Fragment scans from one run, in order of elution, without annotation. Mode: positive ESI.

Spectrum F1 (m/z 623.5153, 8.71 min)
mass_to_charge <- c(164.919, 197.144, 205.079, 210.116, 211.095, 217.077, 226.952, 310.215, 311.281, 313.181, 314.186, 317.175, 337.127, 369.251, 399.312, 434.395, 553.390, 553.478, 619.001, 620.452, 621.452, 621.458)
intensity <- c(0.310, 0.184, 0.147, 0.153, 0.144, 0.141, 0.156, 0.169, 0.166, 0.488, 0.209, 0.304, 0.166, 0.153, 0.169, 0.169, 0.310, 0.190, 0.144, 0.644, 0.761, 1.000)

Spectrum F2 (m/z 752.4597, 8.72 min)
mass_to_charge <- c(219.092, 271.093, 331.148, 333.065, 401.234, 431.127, 449.145, 487.174, 488.191, 489.179, 501.275, 693.353, 694.357, 695.351, 709.382, 710.385, 711.378, 712.381, 713.380, 748.575, 749.507, 749.577)
intensity <- c(0.088, 0.073, 0.080, 0.072, 0.107, 0.073, 0.068, 0.098, 0.077, 0.074, 0.067, 0.272, 0.175, 0.067, 1.000, 0.608, 0.572, 0.295, 0.115, 0.095, 0.078, 0.092)

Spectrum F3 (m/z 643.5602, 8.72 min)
mass_to_charge <- c(141.081, 164.920, 197.108, 207.129, 233.074, 331.157, 333.171, 359.221, 360.217, 361.197, 361.233, 362.232, 363.218, 385.242, 387.221, 388.342, 389.227, 511.289, 547.399, 579.448, 586.441, 641.485)
intensity <- c(0.274, 0.784, 0.311, 0.274, 1.000, 0.284, 0.458, 0.326, 0.321, 0.358, 0.369, 0.342, 0.284, 0.289, 0.347, 0.284, 0.595, 0.274, 0.289, 0.284, 0.284, 0.811)

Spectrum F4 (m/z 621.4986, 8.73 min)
mass_to_charge <- c(109.097, 155.038, 195.105, 211.096, 212.093, 229.074, 259.262, 265.967, 295.180, 322.305, 333.282, 341.173, 362.310, 373.228, 427.826, 430.924, 433.339, 551.420, 570.001, 593.855, 618.495, 619.454)
intensity <- c(0.133, 0.120, 0.115, 0.300, 0.201, 0.118, 0.146, 0.131, 0.170, 0.123, 0.118, 0.123, 0.118, 0.133, 0.131, 0.128, 0.285, 0.154, 0.125, 0.162, 0.240, 1.000)

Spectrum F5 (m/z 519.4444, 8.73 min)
mass_to_charge <- c(85.983, 110.849, 122.947, 133.103, 181.839, 182.892, 194.938, 224.802, 263.162, 264.168, 265.168, 301.055, 301.210, 315.184, 316.208, 317.160, 405.222, 429.205, 487.320, 501.398, 516.864, 517.377)
intensity <- c(0.085, 0.074, 0.070, 0.063, 0.079, 0.057, 0.055, 0.084, 1.000, 0.188, 0.066, 0.054, 0.066, 0.054, 0.074, 0.066, 0.098, 0.063, 0.073, 0.068, 0.059, 0.063)

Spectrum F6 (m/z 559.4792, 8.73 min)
mass_to_charge <- c(78.036, 149.133, 211.094, 215.155, 220.101, 224.885, 247.973, 261.147, 262.145, 265.135, 273.157, 275.163, 276.166, 289.188, 301.181, 311.196, 313.199, 336.339, 411.361, 424.246, 476.386, 557.479)
intensity <- c(0.075, 0.059, 0.062, 0.071, 0.061, 0.058, 0.053, 0.236, 0.068, 0.064, 0.068, 1.000, 0.199, 0.102, 0.058, 0.061, 0.065, 0.072, 0.093, 0.061, 0.064, 0.084)

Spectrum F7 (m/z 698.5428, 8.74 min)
mass_to_charge <- c(161.131, 174.083, 226.953, 243.183, 361.229, 362.932, 417.221, 418.217, 430.906, 486.361, 551.537, 611.719, 643.298, 654.462, 666.000, 666.968, 669.957, 695.478, 695.526, 696.117, 696.485, 696.550)
intensity <- c(0.192, 0.189, 1.000, 0.203, 0.178, 0.477, 0.306, 0.252, 0.192, 0.181, 0.185, 0.178, 0.210, 0.192, 0.185, 0.189, 0.196, 0.384, 0.277, 0.192, 0.345, 0.260)

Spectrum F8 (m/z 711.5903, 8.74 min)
mass_to_charge <- c(85.983, 166.917, 220.069, 233.075, 233.111, 249.152, 261.148, 361.233, 401.228, 429.276, 430.277, 469.321, 549.419, 643.430, 644.433, 645.445, 708.455, 708.497, 708.559, 709.522, 709.563, 709.959)
intensity <- c(0.135, 0.131, 0.131, 0.340, 0.133, 0.135, 0.126, 0.152, 0.197, 0.347, 0.128, 0.142, 0.126, 1.000, 0.366, 0.214, 0.138, 0.178, 0.335, 0.183, 0.185, 0.140)

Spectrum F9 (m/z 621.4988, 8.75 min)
mass_to_charge <- c(121.144, 137.072, 142.933, 147.119, 174.138, 195.102, 211.096, 212.106, 215.056, 226.951, 293.171, 309.137, 353.204, 365.136, 373.216, 433.348, 462.029, 462.131, 607.006, 610.410, 618.460, 619.452)
intensity <- c(0.270, 0.333, 0.351, 0.270, 0.322, 0.310, 0.615, 0.287, 0.270, 0.299, 0.276, 0.310, 0.287, 0.299, 0.276, 0.437, 0.299, 0.287, 0.362, 0.328, 0.391, 1.000)

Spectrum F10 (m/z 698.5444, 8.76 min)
mass_to_charge <- c(158.966, 226.951, 231.203, 295.949, 343.657, 361.244, 367.220, 398.195, 401.224, 415.200, 417.225, 419.233, 430.920, 589.462, 634.479, 651.098, 694.971, 695.539, 695.980, 696.080, 696.466, 696.504)
intensity <- c(0.491, 1.000, 0.352, 0.296, 0.318, 0.296, 0.313, 0.369, 0.346, 0.592, 0.564, 0.302, 0.324, 0.296, 0.380, 0.313, 0.525, 0.626, 0.307, 0.329, 0.363, 0.603)

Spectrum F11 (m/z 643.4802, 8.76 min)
mass_to_charge <- c(115.052, 117.087, 164.933, 187.980, 233.077, 234.077, 235.083, 304.168, 333.169, 345.209, 359.222, 361.199, 361.237, 373.246, 382.123, 385.239, 386.243, 391.247, 472.518, 640.436, 640.454, 641.483)
intensity <- c(0.110, 0.116, 0.108, 0.102, 1.000, 0.280, 0.155, 0.102, 0.151, 0.102, 0.153, 0.237, 0.153, 0.118, 0.120, 0.218, 0.143, 0.118, 0.112, 0.129, 0.108, 0.241)

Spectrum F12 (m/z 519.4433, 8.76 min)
mass_to_charge <- c(89.936, 129.986, 135.114, 143.085, 149.138, 205.087, 219.181, 235.126, 249.144, 250.151, 263.161, 264.164, 270.318, 295.334, 298.091, 317.206, 337.108, 361.050, 383.115, 433.375, 467.981, 516.412)
intensity <- c(0.108, 0.140, 0.194, 0.180, 0.118, 0.134, 0.116, 0.153, 0.132, 0.113, 1.000, 0.215, 0.102, 0.124, 0.110, 0.121, 0.099, 0.142, 0.113, 0.118, 0.105, 0.110)

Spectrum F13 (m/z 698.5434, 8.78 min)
mass_to_charge <- c(149.062, 158.959, 173.079, 226.951, 294.937, 311.295, 362.926, 417.224, 418.212, 445.285, 570.793, 613.450, 624.518, 654.390, 671.259, 672.785, 680.752, 681.348, 690.572, 695.053, 695.529, 696.472)
intensity <- c(0.341, 0.389, 0.308, 0.708, 0.481, 1.000, 0.524, 0.968, 0.406, 0.546, 0.308, 0.308, 0.351, 0.319, 0.389, 0.497, 0.378, 0.367, 0.433, 0.373, 0.741, 0.595)

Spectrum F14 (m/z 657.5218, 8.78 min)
mass_to_charge <- c(401.229, 402.232, 403.238, 505.328, 612.348, 655.481)
intensity <- c(1.000, 0.193, 0.115, 0.042, 0.051, 0.052)

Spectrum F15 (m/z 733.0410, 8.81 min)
mass_to_charge <- c(226.952, 228.965, 270.979, 362.916, 447.266, 506.366, 552.037, 669.988, 691.493, 695.766, 697.476, 697.987, 698.486, 698.988, 699.492, 699.640, 699.990, 729.523, 730.424, 730.525, 731.005, 731.525)
intensity <- c(0.088, 0.055, 0.058, 0.058, 0.059, 0.057, 0.052, 0.057, 0.064, 0.057, 0.131, 0.089, 1.000, 0.589, 0.352, 0.053, 0.163, 0.141, 0.057, 0.128, 0.072, 0.252)

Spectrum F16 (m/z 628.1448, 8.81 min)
mass_to_charge <- c(158.964, 211.209, 216.921, 225.100, 226.948, 289.147, 317.168, 343.194, 345.201, 346.210, 347.221, 373.244, 435.967, 570.043, 590.393, 592.678, 608.403, 624.493, 625.446, 625.909, 626.259, 626.338)
intensity <- c(0.208, 0.161, 0.224, 0.152, 0.145, 0.174, 0.262, 0.394, 1.000, 0.192, 0.246, 0.180, 0.145, 0.148, 0.155, 0.155, 0.152, 0.164, 0.208, 0.192, 0.155, 0.152)

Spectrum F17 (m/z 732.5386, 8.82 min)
mass_to_charge <- c(164.921, 226.950, 577.428, 686.140, 698.489, 698.988, 699.490, 699.989, 700.485, 706.149, 729.526, 730.534, 730.610, 731.005)
intensity <- c(0.047, 0.132, 0.044, 0.050, 1.000, 0.678, 0.403, 0.080, 0.082, 0.046, 0.194, 0.134, 0.063, 0.043)

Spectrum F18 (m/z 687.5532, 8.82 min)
mass_to_charge <- c(173.153, 214.155, 226.950, 255.160, 265.958, 271.916, 379.241, 401.231, 403.246, 429.279, 430.253, 433.290, 666.810, 683.452, 683.964, 684.482, 685.440, 685.497, 685.572, 685.586, 685.608, 686.001)
intensity <- c(0.395, 0.248, 0.149, 0.141, 0.163, 0.145, 0.171, 0.431, 0.244, 0.266, 0.173, 0.185, 0.192, 0.258, 0.153, 0.260, 0.784, 1.000, 0.194, 0.143, 0.155, 0.208)

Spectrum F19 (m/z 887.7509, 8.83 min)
mass_to_charge <- c(158.965, 226.950, 345.210, 362.938, 429.259, 547.392, 601.335, 603.348, 604.357, 613.391, 617.391, 628.395, 629.410, 631.418, 632.429, 633.408, 748.582, 866.512, 883.641, 883.661, 884.650, 885.619)
intensity <- c(0.268, 0.596, 0.257, 0.268, 0.243, 0.254, 0.397, 0.217, 0.210, 0.213, 0.265, 0.309, 0.342, 0.412, 0.235, 0.250, 0.268, 0.206, 0.283, 0.375, 0.316, 1.000)

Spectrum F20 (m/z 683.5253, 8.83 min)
mass_to_charge <- c(115.112, 173.154, 214.155, 216.927, 243.178, 271.924, 337.103, 365.136, 399.222, 401.230, 402.231, 403.251, 613.473, 617.426, 617.456, 618.499, 679.522, 680.481, 680.564, 681.484, 681.776, 681.987)
intensity <- c(0.272, 0.513, 0.309, 0.300, 0.206, 0.325, 0.209, 0.225, 0.191, 1.000, 0.197, 0.344, 0.206, 0.206, 0.241, 0.194, 0.212, 0.188, 0.234, 0.541, 0.184, 0.275)

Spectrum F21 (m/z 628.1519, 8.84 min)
mass_to_charge <- c(226.953, 290.045, 314.341, 317.176, 341.178, 343.186, 345.201, 346.198, 347.220, 352.917, 362.932, 385.905, 411.379, 581.477, 594.411, 596.442, 623.845, 624.462, 624.948, 625.465, 625.917, 626.434)
intensity <- c(0.453, 0.365, 0.358, 0.569, 0.379, 0.511, 1.000, 0.554, 0.781, 0.387, 0.489, 0.358, 0.445, 0.409, 0.445, 0.409, 0.453, 0.365, 0.387, 0.774, 0.533, 0.525)

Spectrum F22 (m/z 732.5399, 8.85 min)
mass_to_charge <- c(226.952, 265.967, 449.292, 698.487, 698.987, 699.490, 699.990, 700.476, 700.511, 729.530, 730.538)
intensity <- c(0.101, 0.040, 0.076, 1.000, 0.746, 0.316, 0.154, 0.047, 0.042, 0.102, 0.088)

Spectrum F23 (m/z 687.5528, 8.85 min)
mass_to_charge <- c(173.153, 214.154, 231.195, 271.922, 289.243, 362.934, 401.233, 403.246, 405.223, 429.280, 485.363, 487.342, 617.414, 623.467, 667.461, 683.626, 683.970, 684.468, 685.432, 685.502, 685.907, 685.952)
intensity <- c(0.602, 0.235, 0.392, 0.251, 0.240, 0.276, 0.188, 0.298, 0.235, 0.171, 0.224, 0.166, 0.227, 0.180, 0.171, 0.171, 0.390, 0.467, 1.000, 0.450, 0.174, 0.215)

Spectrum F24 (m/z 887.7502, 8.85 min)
mass_to_charge <- c(78.901, 125.096, 158.963, 164.921, 177.018, 226.951, 227.953, 265.975, 285.175, 352.898, 366.141, 407.896, 471.297, 485.116, 571.379, 630.411, 631.423, 729.523, 836.573, 883.646, 884.656, 885.641)
intensity <- c(0.377, 0.357, 0.591, 0.617, 0.357, 0.721, 0.377, 0.435, 0.390, 0.559, 0.461, 0.390, 0.559, 0.377, 0.422, 0.623, 1.000, 0.506, 0.364, 0.546, 0.546, 0.747)

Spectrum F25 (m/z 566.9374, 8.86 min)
mass_to_charge <- c(122.113, 133.105, 152.128, 156.122, 158.964, 159.977, 162.943, 226.952, 227.954, 252.115, 283.190, 285.094, 327.223, 362.928, 492.343, 492.374, 517.358, 563.429, 564.435, 564.631, 565.381, 565.428)
intensity <- c(0.133, 0.126, 0.110, 0.107, 0.336, 0.105, 0.107, 1.000, 0.219, 0.112, 0.119, 0.119, 0.168, 0.291, 0.126, 0.110, 0.119, 0.331, 0.193, 0.128, 0.114, 0.208)

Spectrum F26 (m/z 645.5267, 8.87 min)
mass_to_charge <- c(85.983, 119.097, 129.996, 164.922, 241.156, 244.133, 293.120, 331.158, 332.056, 332.955, 333.169, 335.164, 336.834, 359.216, 361.203, 361.237, 391.268, 532.312, 557.497, 643.459, 643.470, 643.986)
intensity <- c(0.242, 0.234, 0.205, 0.393, 0.201, 0.213, 0.193, 0.221, 0.213, 0.193, 1.000, 0.295, 0.246, 0.193, 0.328, 0.373, 0.217, 0.197, 0.197, 0.238, 0.262, 0.299)

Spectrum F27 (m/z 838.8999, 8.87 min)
mass_to_charge <- c(158.966, 216.919, 226.952, 335.176, 362.928, 365.131, 430.910, 431.925, 469.294, 498.899, 566.887, 592.491, 605.957, 628.116, 707.596, 730.794, 767.523, 769.548, 802.573, 834.966, 836.610, 837.252)
intensity <- c(0.228, 0.161, 1.000, 0.205, 0.691, 0.161, 0.542, 0.202, 0.167, 0.308, 0.277, 0.156, 0.147, 0.173, 0.147, 0.147, 0.236, 0.216, 0.147, 0.164, 0.187, 0.167)

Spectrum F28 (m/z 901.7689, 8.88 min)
mass_to_charge <- c(151.070, 226.951, 232.904, 261.153, 277.184, 345.233, 362.932, 430.932, 547.481, 615.428, 617.418, 645.396, 647.400, 702.496, 785.557, 853.908, 897.663, 898.580, 898.681, 899.625, 899.673, 901.774)
intensity <- c(0.268, 0.795, 0.259, 0.241, 0.309, 0.264, 0.332, 0.282, 0.241, 0.386, 0.309, 0.582, 0.468, 0.259, 0.282, 0.264, 0.341, 0.327, 0.332, 1.000, 0.513, 0.309)

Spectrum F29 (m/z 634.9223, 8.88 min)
mass_to_charge <- c(129.993, 158.963, 205.044, 209.149, 226.953, 227.958, 245.032, 265.961, 321.185, 337.111, 347.208, 362.926, 368.723, 430.914, 503.358, 536.509, 565.514, 571.496, 590.071, 602.402, 631.490, 632.497)
intensity <- c(0.142, 0.347, 0.153, 0.136, 1.000, 0.263, 0.173, 0.223, 0.165, 0.156, 0.176, 0.425, 0.139, 0.147, 0.145, 0.159, 0.156, 0.171, 0.159, 0.156, 0.254, 0.384)

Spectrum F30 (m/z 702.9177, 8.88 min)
mass_to_charge <- c(226.950, 430.910, 698.488, 698.988, 699.492, 699.989, 700.490, 700.564, 700.983)
intensity <- c(0.106, 0.043, 0.086, 0.997, 1.000, 0.322, 0.090, 0.051, 0.047)

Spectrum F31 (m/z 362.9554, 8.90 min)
mass_to_charge <- c(90.979, 129.996, 130.077, 145.930, 158.964, 161.012, 226.951, 227.040, 252.111, 261.142, 277.145, 291.169, 291.193, 317.210, 318.167, 318.209, 333.130, 344.672, 359.254, 360.326, 361.160, 361.212)
intensity <- c(0.260, 0.273, 0.260, 0.309, 0.533, 0.230, 1.000, 0.273, 0.279, 0.260, 0.236, 0.249, 0.236, 0.279, 0.291, 0.236, 0.242, 0.358, 0.333, 0.260, 0.255, 0.249)

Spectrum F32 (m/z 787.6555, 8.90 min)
mass_to_charge <- c(90.998, 129.987, 226.952, 265.963, 346.214, 361.160, 501.286, 502.294, 503.293, 527.373, 530.360, 535.313, 581.284, 585.241, 645.465, 671.491, 677.435, 685.450, 698.974, 783.511, 783.625, 785.547)
intensity <- c(0.315, 0.250, 0.403, 0.375, 0.306, 0.264, 0.500, 0.403, 0.398, 0.250, 0.301, 0.356, 0.278, 0.282, 0.319, 0.329, 0.255, 0.259, 0.273, 0.296, 0.278, 1.000)

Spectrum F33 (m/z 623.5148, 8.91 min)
mass_to_charge <- c(119.082, 120.155, 121.098, 133.105, 142.079, 145.101, 148.122, 151.143, 172.983, 174.136, 189.119, 211.097, 212.097, 263.913, 329.215, 369.255, 395.365, 396.371, 580.432, 587.385, 621.455, 621.518)
intensity <- c(0.202, 0.210, 0.260, 0.244, 0.240, 0.202, 0.227, 0.206, 0.240, 0.202, 0.202, 1.000, 0.382, 0.206, 0.307, 0.214, 0.382, 0.374, 0.214, 0.252, 0.303, 0.202)

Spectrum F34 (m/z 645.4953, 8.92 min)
mass_to_charge <- c(66.077, 129.988, 161.130, 164.917, 219.211, 224.093, 231.053, 233.076, 234.077, 326.310, 333.172, 335.185, 338.151, 361.201, 389.238, 448.757, 601.477, 643.103, 643.440, 643.473, 643.562, 643.975)
intensity <- c(0.128, 0.178, 0.102, 0.151, 0.102, 0.109, 0.111, 1.000, 0.105, 0.102, 0.176, 0.111, 0.105, 0.153, 0.218, 0.105, 0.107, 0.121, 0.220, 0.163, 0.109, 0.121)

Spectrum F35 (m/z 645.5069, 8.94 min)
mass_to_charge <- c(103.129, 107.092, 145.098, 164.944, 199.150, 200.953, 227.131, 233.076, 234.078, 249.152, 315.173, 323.670, 361.225, 363.216, 389.226, 393.219, 443.280, 443.368, 460.322, 518.348, 635.404, 643.477)
intensity <- c(0.415, 0.559, 0.424, 0.449, 0.449, 0.466, 0.424, 0.966, 0.517, 0.432, 0.441, 0.449, 0.585, 0.517, 1.000, 0.432, 0.415, 0.449, 0.441, 0.508, 0.492, 0.864)

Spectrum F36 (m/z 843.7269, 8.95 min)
mass_to_charge <- c(129.990, 158.966, 218.085, 226.953, 232.921, 254.158, 265.960, 292.168, 302.181, 319.184, 362.927, 393.231, 429.275, 431.275, 534.343, 585.239, 585.340, 789.581, 839.680, 840.640, 841.586, 841.681)
intensity <- c(0.333, 0.359, 0.333, 0.641, 0.410, 0.385, 0.814, 0.333, 0.340, 0.372, 0.378, 0.346, 0.340, 0.340, 0.417, 0.359, 0.577, 0.359, 0.475, 1.000, 0.526, 0.898)

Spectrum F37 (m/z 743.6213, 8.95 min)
mass_to_charge <- c(129.988, 158.963, 226.953, 265.958, 287.145, 324.988, 362.926, 387.151, 401.233, 415.269, 467.282, 485.290, 573.472, 605.464, 673.384, 675.496, 678.554, 722.502, 740.516, 741.526, 741.652, 742.008)
intensity <- c(0.201, 0.193, 0.281, 0.318, 0.146, 0.138, 0.143, 0.141, 0.141, 0.146, 0.167, 1.000, 0.138, 0.162, 0.138, 0.154, 0.159, 0.146, 0.203, 0.550, 0.162, 0.141)

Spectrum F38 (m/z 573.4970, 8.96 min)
mass_to_charge <- c(107.085, 119.089, 137.093, 139.047, 145.100, 151.965, 161.102, 177.129, 260.785, 261.096, 261.146, 261.201, 262.150, 265.961, 323.262, 371.163, 411.359, 412.355, 570.046, 570.375, 571.424, 571.724)
intensity <- c(0.107, 0.150, 0.166, 0.120, 0.170, 0.109, 0.109, 0.109, 0.126, 0.102, 1.000, 0.113, 0.370, 0.198, 0.111, 0.126, 0.272, 0.115, 0.113, 0.111, 0.146, 0.111)

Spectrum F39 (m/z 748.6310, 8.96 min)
mass_to_charge <- c(115.894, 155.107, 205.086, 214.109, 233.113, 251.095, 269.105, 425.348, 443.371, 569.497, 603.913, 652.936, 709.386, 710.382, 711.385, 725.830, 735.926, 744.573, 744.835, 745.182, 745.548, 746.549)
intensity <- c(0.281, 0.271, 0.457, 0.266, 0.432, 0.538, 0.312, 0.276, 0.276, 0.266, 0.281, 0.297, 1.000, 0.442, 0.407, 0.322, 0.271, 0.613, 0.276, 0.337, 0.598, 0.909)

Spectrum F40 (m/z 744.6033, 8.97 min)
mass_to_charge <- c(105.068, 129.987, 158.961, 197.976, 199.139, 200.829, 226.954, 235.132, 261.113, 265.961, 362.926, 363.199, 409.243, 460.325, 485.288, 486.290, 487.298, 714.033, 725.510, 741.536, 741.666, 742.527)
intensity <- c(0.282, 0.165, 0.194, 0.137, 0.147, 0.134, 0.351, 0.150, 0.145, 0.181, 0.163, 0.140, 0.173, 0.158, 1.000, 0.235, 0.181, 0.152, 0.171, 0.336, 0.160, 0.165)

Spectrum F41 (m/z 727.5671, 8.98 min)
mass_to_charge <- c(226.948, 262.251, 267.192, 365.136, 445.252, 547.519, 593.454, 659.519, 685.435, 686.424, 698.479, 705.478, 706.488, 708.579, 723.480, 723.575, 724.581, 724.835, 725.174, 725.505, 725.574, 726.009)
intensity <- c(0.352, 0.769, 0.283, 0.352, 0.421, 0.425, 0.518, 0.364, 0.725, 0.660, 0.486, 0.291, 0.352, 0.283, 0.291, 0.526, 0.870, 0.300, 1.000, 0.794, 0.753, 0.381)

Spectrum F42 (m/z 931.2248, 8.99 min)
mass_to_charge <- c(136.984, 197.975, 226.953, 254.948, 265.963, 339.175, 355.154, 365.133, 403.248, 430.914, 469.924, 473.435, 843.910, 894.376, 903.199, 926.677, 927.091, 927.715, 928.074, 928.643, 928.704, 929.670)
intensity <- c(0.147, 0.214, 0.308, 0.156, 0.247, 0.147, 0.147, 0.205, 0.183, 0.236, 0.214, 0.153, 0.167, 0.150, 0.161, 0.222, 0.153, 0.439, 0.167, 0.189, 1.000, 0.986)

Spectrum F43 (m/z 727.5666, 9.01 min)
mass_to_charge <- c(226.952, 262.257, 402.220, 417.207, 445.248, 596.373, 685.439, 688.448, 698.494, 705.507, 705.834, 706.160, 708.586, 723.572, 724.518, 724.567, 724.579, 724.836, 725.164, 725.505, 725.826, 726.007)
intensity <- c(0.580, 0.395, 0.340, 0.395, 0.400, 0.400, 0.810, 0.385, 0.575, 0.425, 0.335, 0.465, 0.350, 0.645, 0.675, 0.495, 0.420, 0.905, 1.000, 0.785, 0.580, 0.600)

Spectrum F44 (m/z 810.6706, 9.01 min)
mass_to_charge <- c(90.983, 129.988, 134.997, 226.952, 243.935, 261.143, 265.963, 270.976, 295.126, 385.241, 399.992, 401.936, 461.257, 501.284, 529.314, 530.328, 610.377, 727.503, 743.385, 784.561, 788.504, 809.075)
intensity <- c(0.248, 0.298, 0.239, 1.000, 0.243, 0.225, 0.711, 0.344, 0.225, 0.229, 0.275, 0.353, 0.266, 0.239, 0.284, 0.275, 0.225, 0.248, 0.234, 0.257, 0.243, 0.266)

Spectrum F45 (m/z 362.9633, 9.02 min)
mass_to_charge <- c(65.941, 100.954, 137.094, 158.964, 161.128, 164.070, 226.954, 227.028, 227.956, 238.072, 252.127, 292.824, 322.074, 322.202, 334.915, 347.187, 352.278, 360.233, 361.142, 361.235, 361.261, 361.357)
intensity <- c(0.268, 0.260, 0.268, 1.000, 0.246, 0.268, 0.613, 0.324, 0.275, 0.239, 0.275, 0.246, 0.268, 0.296, 0.296, 0.246, 0.359, 0.289, 0.345, 0.472, 0.401, 0.260)

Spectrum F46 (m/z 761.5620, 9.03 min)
mass_to_charge <- c(184.077, 216.927, 223.094, 226.953, 421.233, 552.369, 727.014, 727.506, 728.007, 728.514, 729.011, 743.494, 757.562, 758.549, 758.568, 758.585, 758.929, 759.538, 759.582, 759.860, 760.045, 761.557)
intensity <- c(0.123, 0.193, 0.142, 0.193, 0.198, 0.121, 0.223, 1.000, 0.714, 0.242, 0.235, 0.126, 0.279, 0.379, 0.223, 0.256, 0.140, 0.896, 0.381, 0.146, 0.221, 0.661)

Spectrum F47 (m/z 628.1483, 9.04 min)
mass_to_charge <- c(127.072, 135.904, 142.995, 216.925, 239.809, 243.211, 294.934, 317.169, 340.352, 343.228, 345.204, 347.216, 348.986, 373.232, 537.976, 546.529, 563.424, 599.432, 624.440, 624.960, 625.408, 626.451)
intensity <- c(0.577, 0.522, 0.688, 0.533, 0.567, 0.678, 0.556, 0.766, 0.533, 0.700, 1.000, 0.978, 0.556, 0.533, 0.522, 0.655, 0.855, 0.556, 0.655, 0.533, 0.577, 0.622)

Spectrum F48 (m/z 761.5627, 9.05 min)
mass_to_charge <- c(158.964, 226.950, 265.959, 726.495, 727.508, 728.007, 728.512, 729.007, 729.506, 736.801, 741.499, 757.542, 757.556, 757.585, 757.729, 758.524, 758.548, 758.561, 758.589, 759.546, 760.052, 761.559)
intensity <- c(0.092, 0.126, 0.103, 0.104, 1.000, 0.796, 0.614, 0.172, 0.106, 0.092, 0.093, 0.168, 0.133, 0.190, 0.098, 0.199, 0.118, 0.164, 0.164, 0.270, 0.155, 0.406)

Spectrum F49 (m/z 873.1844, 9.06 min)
mass_to_charge <- c(226.954, 247.144, 249.145, 319.182, 362.925, 388.251, 422.872, 430.920, 468.840, 469.917, 559.527, 587.367, 634.867, 706.365, 777.990, 869.665, 870.649, 870.736, 871.293, 871.641, 871.663, 871.678)
intensity <- c(0.599, 0.232, 0.178, 0.236, 0.276, 0.202, 0.236, 0.192, 0.209, 0.202, 0.381, 0.313, 0.185, 0.178, 0.182, 0.377, 0.266, 0.182, 0.195, 0.889, 0.697, 1.000)

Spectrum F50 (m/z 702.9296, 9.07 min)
mass_to_charge <- c(158.962, 174.170, 193.085, 226.952, 265.963, 294.943, 361.249, 362.926, 365.140, 417.227, 418.226, 419.241, 430.916, 430.986, 543.483, 561.364, 633.499, 666.456, 698.993, 699.563, 699.976, 700.494)
intensity <- c(0.227, 0.149, 0.147, 1.000, 0.252, 0.203, 0.154, 0.523, 0.374, 0.196, 0.276, 0.196, 0.589, 0.186, 0.225, 0.147, 0.154, 0.144, 0.240, 0.384, 0.191, 0.313)

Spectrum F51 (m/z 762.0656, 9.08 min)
mass_to_charge <- c(226.955, 265.962, 420.879, 430.910, 485.271, 602.873, 630.543, 694.980, 725.150, 727.349, 727.508, 728.011, 728.509, 729.019, 729.515, 744.497, 758.576, 759.550, 759.575, 759.738, 760.064, 760.543)
intensity <- c(0.184, 0.086, 0.083, 0.076, 0.062, 0.060, 0.060, 0.062, 0.076, 0.082, 1.000, 0.864, 0.301, 0.252, 0.075, 0.066, 0.165, 0.164, 0.227, 0.074, 0.086, 0.214)

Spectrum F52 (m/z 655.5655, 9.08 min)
mass_to_charge <- c(184.145, 214.159, 226.113, 244.139, 255.148, 261.174, 265.967, 297.282, 309.172, 315.155, 333.144, 343.215, 347.228, 359.182, 361.224, 371.236, 403.244, 445.468, 536.929, 544.369, 578.688, 653.526)
intensity <- c(0.485, 0.525, 0.535, 0.475, 0.495, 0.475, 0.584, 0.565, 0.525, 0.495, 0.505, 0.465, 0.505, 0.485, 0.842, 0.703, 1.000, 0.545, 0.465, 0.495, 0.475, 0.644)

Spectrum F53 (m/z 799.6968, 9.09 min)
mass_to_charge <- c(158.966, 164.804, 226.952, 265.964, 293.144, 365.133, 415.405, 471.127, 485.299, 488.884, 515.339, 543.340, 547.348, 547.392, 637.948, 727.500, 728.022, 729.019, 795.553, 796.577, 797.046, 797.593)
intensity <- c(0.315, 0.255, 1.000, 0.323, 0.234, 0.221, 0.225, 0.221, 0.421, 0.243, 0.277, 0.251, 0.285, 0.294, 0.225, 0.234, 0.357, 0.294, 0.294, 0.294, 0.332, 0.460)

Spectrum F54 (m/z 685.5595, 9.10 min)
mass_to_charge <- c(141.984, 164.932, 189.031, 205.101, 226.955, 332.894, 361.239, 382.298, 401.231, 402.236, 403.242, 407.431, 429.270, 615.427, 628.081, 651.454, 666.805, 671.553, 681.471, 682.474, 683.531, 683.963)
intensity <- c(0.045, 0.049, 0.044, 0.051, 0.057, 0.047, 0.055, 0.047, 1.000, 0.239, 0.089, 0.053, 0.071, 0.045, 0.053, 0.045, 0.054, 0.048, 0.045, 0.053, 0.080, 0.055)

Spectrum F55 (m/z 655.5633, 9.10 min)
mass_to_charge <- c(158.959, 313.738, 343.193, 361.269, 362.919, 367.213, 373.242, 374.211, 389.239, 399.214, 402.223, 430.932, 477.089, 494.949, 516.850, 539.420, 590.472, 628.774, 629.098, 629.427, 653.471, 653.517)
intensity <- c(0.436, 0.464, 0.418, 0.436, 0.509, 0.418, 0.418, 0.436, 0.636, 0.591, 0.528, 0.427, 0.545, 0.418, 0.518, 0.436, 0.418, 0.491, 0.500, 0.418, 0.727, 1.000)

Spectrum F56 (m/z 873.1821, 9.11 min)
mass_to_charge <- c(192.111, 214.150, 226.951, 265.961, 353.065, 362.930, 401.097, 401.935, 430.905, 431.915, 487.329, 498.912, 531.456, 559.519, 560.523, 629.482, 741.547, 849.541, 869.637, 870.628, 871.239, 871.664)
intensity <- c(0.232, 0.245, 0.893, 0.433, 0.232, 0.450, 0.262, 0.390, 0.446, 0.245, 0.322, 0.287, 0.232, 0.257, 0.365, 0.287, 0.245, 0.245, 0.665, 0.408, 0.257, 1.000)

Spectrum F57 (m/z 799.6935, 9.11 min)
mass_to_charge <- c(87.113, 226.951, 428.224, 485.286, 511.297, 512.344, 516.315, 517.302, 545.347, 727.501, 728.018, 728.505, 729.021, 772.486, 775.047, 775.529, 775.839, 795.580, 795.667, 796.530, 796.620, 797.603)
intensity <- c(0.348, 1.000, 0.335, 0.372, 0.384, 0.408, 0.451, 0.549, 0.348, 0.768, 0.463, 0.445, 0.427, 0.403, 0.348, 0.354, 0.372, 0.384, 0.421, 0.378, 0.427, 0.640)

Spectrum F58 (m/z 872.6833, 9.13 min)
mass_to_charge <- c(226.952, 265.958, 294.936, 327.157, 345.177, 362.928, 377.241, 401.939, 498.887, 513.284, 533.368, 559.408, 559.517, 589.411, 599.450, 868.645, 869.510, 869.623, 869.732, 869.795, 870.143, 870.659)
intensity <- c(1.000, 0.402, 0.364, 0.310, 0.293, 0.457, 0.272, 0.321, 0.304, 0.293, 0.304, 0.293, 0.712, 0.332, 0.397, 0.370, 0.304, 0.804, 0.337, 0.359, 0.293, 0.440)

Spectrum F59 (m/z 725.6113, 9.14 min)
mass_to_charge <- c(216.929, 362.928, 365.141, 445.295, 649.637, 685.428, 686.437, 705.501, 706.474, 721.624, 722.583, 723.488, 723.569)
intensity <- c(0.590, 0.641, 0.530, 0.521, 0.547, 1.000, 0.923, 0.692, 0.649, 0.931, 0.752, 0.649, 0.880)

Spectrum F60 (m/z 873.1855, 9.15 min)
mass_to_charge <- c(129.984, 208.094, 226.953, 265.966, 281.196, 362.926, 401.939, 430.918, 469.922, 498.923, 537.902, 741.888, 770.852, 810.896, 829.536, 859.353, 861.067, 869.595, 869.646, 870.604, 871.122, 871.646)
intensity <- c(0.448, 0.281, 0.943, 0.500, 0.328, 0.787, 0.495, 0.713, 0.583, 0.432, 0.297, 0.313, 0.286, 0.286, 0.281, 0.349, 0.292, 0.682, 1.000, 0.453, 0.380, 0.709)

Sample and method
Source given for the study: LapTop
Mass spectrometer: maXis
Study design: 47 runs from 96-well plate positions, measured on a maXis instrument.
Title: LapTop v2
MassIVE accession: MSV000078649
